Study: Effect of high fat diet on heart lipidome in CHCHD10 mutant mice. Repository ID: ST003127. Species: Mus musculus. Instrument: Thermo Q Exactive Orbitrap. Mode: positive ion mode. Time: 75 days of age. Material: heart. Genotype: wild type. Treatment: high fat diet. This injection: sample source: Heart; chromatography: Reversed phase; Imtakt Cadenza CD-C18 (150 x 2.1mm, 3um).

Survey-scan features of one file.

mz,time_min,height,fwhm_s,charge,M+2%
999.8689,25.53,5.4e5,16,-,-
884.8434,25.53,3.9e5,10,1,-
913.8176,25.55,8.8e5,9,1,33
992.9544,25.55,3.2e5,11,1,-
978.9381,25.55,3.0e5,10,1,-
968.8993,25.57,4.9e6,15,1,-
994.9145,25.57,3.5e6,15,1,-
1064.9522,25.57,2.5e5,15,-,-
1052.9982,25.57,2.2e5,12,1,-
1038.9379,25.59,9.0e5,13,1,-
923.8826,25.59,6.0e5,16,1,27
898.8548,25.59,2.4e5,12,1,-
1000.9255,25.61,1.0e6,12,1,-
973.8537,25.61,8.1e5,16,1,-
1000.8737,25.61,4.0e5,12,-,-
974.9092,25.63,2.9e6,11,1,28
948.8936,25.65,2.1e6,13,1,-
1178.0986,25.65,2.9e5,7,1,35
660.9530,25.67,4.2e5,159,-,-
664.9462,25.67,3.0e5,136,-,-
970.9127,25.69,2.0e6,17,1,-
529.4405,25.69,3.3e5,134,-,-
886.8589,25.69,2.9e5,13,1,-
927.8730,25.69,2.6e5,11,1,-
944.8999,25.71,5.0e6,11,1,23
645.6179,25.71,1.3e6,10,1,-
949.8542,25.71,1.0e6,12,1,28
860.8427,25.71,6.5e5,11,1,16
1002.9805,25.71,4.4e5,10,1,28
975.8673,25.71,4.1e5,12,-,-
1028.9969,25.71,2.4e5,10,1,-
1097.0595,25.71,2.2e5,9,1,-
834.8272,25.73,7.2e5,9,1,14
901.8575,25.73,3.9e5,10,1,-
939.8119,25.73,2.7e5,9,-,-
923.8393,25.75,2.1e6,10,1,20
1040.9516,25.75,4.5e5,18,1,-
647.6331,25.75,3.3e5,11,1,-
897.8238,25.77,2.3e6,10,1,20
619.6023,25.77,2.2e6,9,1,13
1014.9403,25.77,1.9e6,11,1,31
388.3422,25.77,6.6e5,177,-,-
913.7979,25.77,3.0e5,9,-,-
808.8111,25.77,2.9e5,9,1,-
1019.8973,25.77,2.5e5,11,-,-
633.5319,25.77,2.2e5,139,-,-
993.8805,25.79,7.6e5,9,1,-
765.5777,25.79,6.3e5,163,-,-
976.9631,25.79,4.9e5,9,1,27
875.8424,25.79,4.6e5,9,1,-
1073.0176,25.79,2.4e5,11,1,-
962.9099,25.81,4.8e6,9,1,28
866.8538,25.81,3.2e6,9,1,20
593.5868,25.81,1.7e6,9,1,13
1022.9472,25.81,6.0e5,16,-,-
565.5548,25.81,4.7e5,9,1,-
849.8275,25.81,2.9e5,6,1,-
848.8418,25.81,2.8e5,12,-,-
874.8551,25.81,2.5e5,10,-,-
1047.0027,25.81,2.4e5,10,1,-
871.8086,25.83,9.9e5,9,1,20
967.8644,25.83,5.9e5,10,1,-
996.9315,25.85,1.7e6,12,1,23
937.8981,25.85,1.2e6,11,1,20
1001.8854,25.85,3.8e5,12,1,21
941.8499,25.85,2.6e5,7,1,46
912.8763,25.85,2.5e5,15,1,-
1023.9506,25.87,4.2e5,16,-,-
976.8755,25.91,2.4e5,10,-,-
1028.9565,25.91,2.3e5,14,1,-
950.9066,25.93,6.0e5,33,1,27
1002.9416,25.93,5.7e5,11,1,34
976.9262,25.97,7.8e5,11,1,28
888.8751,26.02,2.3e5,14,1,-
972.9320,26.04,1.1e6,14,1,27
946.9169,26.06,2.9e6,11,1,23
951.8718,26.06,7.3e5,10,1,22
862.8591,26.06,3.9e5,14,1,22
1042.9720,26.06,3.7e5,14,1,-
647.6341,26.08,6.6e5,10,1,13
977.8859,26.08,2.4e5,15,1,-
920.9010,26.12,3.2e6,10,1,20
925.8559,26.12,9.3e5,10,1,19
1016.9567,26.12,8.6e5,11,1,29
990.9416,26.14,1.1e6,10,1,26
621.6188,26.14,6.0e5,10,1,11
894.8861,26.16,1.2e6,10,1,23
899.8409,26.16,4.5e5,10,1,20
1024.9644,26.20,2.8e5,11,1,32
999.9529,26.24,2.3e5,11,-,-
890.8913,26.39,2.9e5,11,1,18
974.9493,26.41,5.3e5,11,1,28
1097.0219,26.41,2.1e5,10,1,38
1123.0401,26.43,2.7e5,10,1,37
1044.9893,26.43,2.2e5,13,1,33
953.8886,26.45,2.4e5,10,1,20
948.9332,26.47,7.3e5,10,1,25
922.9176,26.54,2.8e5,9,1,27
371.1628,26.54,2.4e5,122,-,-
1125.0535,26.77,5.1e5,10,1,40
357.1470,26.77,2.3e5,118,-,-
1099.0377,26.79,2.8e5,11,1,28
1151.0691,26.81,2.1e5,11,1,41
1153.0855,27.17,3.4e5,11,1,44
1127.0697,27.21,4.1e5,13,1,35
553.3906,27.38,5.8e5,58,1,-
365.1059,27.38,4.0e5,10,-,-
898.7851,27.40,3.0e6,5,1,-
850.7850,27.40,3.0e6,5,1,20
848.7698,27.40,2.3e6,5,1,-
872.7700,27.40,2.1e6,5,1,-
881.7567,27.40,1.7e6,5,1,-
907.7716,27.40,1.7e6,5,1,-
924.8003,27.40,1.6e6,5,1,-
810.6006,27.40,1.6e6,5,1,21
926.8153,27.40,1.5e6,5,1,-
928.8311,27.40,1.5e6,5,1,-
812.6553,27.40,1.4e6,5,1,-
905.7577,27.40,1.4e6,5,1,-
879.7415,27.40,1.4e6,5,1,-
786.6007,27.40,1.2e6,5,1,-
930.8465,27.40,1.1e6,5,1,-
922.7866,27.40,1.1e6,5,-,-
834.6007,27.40,1.0e6,5,1,-
950.8158,27.40,9.6e5,5,-,-
952.8307,27.40,8.9e5,5,-,-
760.5849,27.40,8.7e5,5,1,19
788.6163,27.40,8.6e5,6,1,-
897.7305,27.40,7.8e5,6,1,-
923.7459,27.40,7.8e5,15,1,-
948.8012,27.40,7.5e5,5,-,-
921.7310,27.40,7.3e5,7,1,-
795.6288,27.40,7.2e5,5,-,-
903.7464,27.40,6.6e5,5,1,-
846.7543,27.40,6.5e5,6,-,-
782.5693,27.40,6.2e5,6,1,-
792.5541,27.40,5.9e5,5,1,-
822.7545,27.40,5.7e5,5,1,-
836.6155,27.40,5.6e5,5,1,-
817.6109,27.40,5.5e5,5,1,-
768.5543,27.40,5.2e5,5,1,-
855.7410,27.40,5.1e5,5,1,-
877.7309,27.40,5.0e5,5,1,-
758.5700,27.40,4.8e5,6,1,-
853.7251,27.40,4.8e5,5,1,-
808.5841,27.40,4.3e5,6,1,-
896.7194,27.40,4.2e5,7,-,-
931.7730,27.40,4.0e5,5,1,-
929.7579,27.40,3.7e5,5,1,-
830.8019,27.40,3.6e5,5,-,-
958.8801,27.40,3.2e5,4,1,-
820.7392,27.40,3.1e5,4,-,-
933.7877,27.40,3.1e5,5,1,-
960.8930,27.40,3.1e5,4,-,-
956.8621,27.40,3.1e5,4,-,-
919.7149,27.40,3.0e5,15,-,-
907.8422,27.40,3.0e5,5,-,-
603.5352,27.40,2.8e5,6,-,-
776.5585,27.40,2.6e5,5,-,-
794.5678,27.40,2.6e5,6,-,-
871.7152,27.40,2.6e5,13,1,-
935.8021,27.40,2.3e5,4,-,-
869.6992,27.40,2.2e5,13,-,-
498.9016,27.42,6.5e5,7,-,-
362.9265,27.42,5.9e5,10,-,-
566.8894,27.42,5.5e5,7,-,-
393.2977,27.42,5.3e5,22,1,-
634.8765,27.42,4.3e5,6,-,-
993.9526,27.42,4.1e5,7,1,22
447.9043,27.42,3.3e5,11,-,-
583.8798,27.42,2.7e5,7,-,-
651.8668,27.42,2.7e5,7,-,-
974.8143,27.42,2.6e5,6,-,-
515.8922,27.42,2.6e5,7,-,-
719.8544,27.42,2.4e5,9,-,-
830.5691,27.42,2.3e5,5,-,-
787.6680,27.42,2.3e5,6,-,-
430.9141,27.44,8.6e5,9,1,-
497.4801,27.44,7.7e5,9,2,-
331.9890,27.44,6.8e5,9,3,-
702.8642,27.44,5.3e5,7,-,-
395.4111,27.44,4.9e5,9,1,-
770.8519,27.44,4.1e5,7,-,-
838.8394,27.44,3.5e5,7,-,-
427.9119,27.44,2.1e5,9,-,-
608.8774,27.48,3.1e5,9,-,-
540.8902,27.48,2.8e5,10,-,-
777.2606,27.48,2.4e5,12,-,-
776.5927,27.50,4.0e5,15,2,-
409.2717,27.50,3.1e5,12,1,-
776.7596,27.52,5.6e5,15,-,-
787.6662,27.54,1.2e6,5,1,-
931.9093,27.54,1.2e6,14,1,-
900.8007,27.54,1.1e6,10,1,-
932.1100,27.54,1.0e6,14,1,-
932.3103,27.54,7.0e5,14,-,-
895.7152,27.54,6.1e5,13,-,-
850.7846,27.54,5.1e5,10,1,-
932.5110,27.54,4.8e5,14,-,-
898.7848,27.54,4.6e5,10,1,-
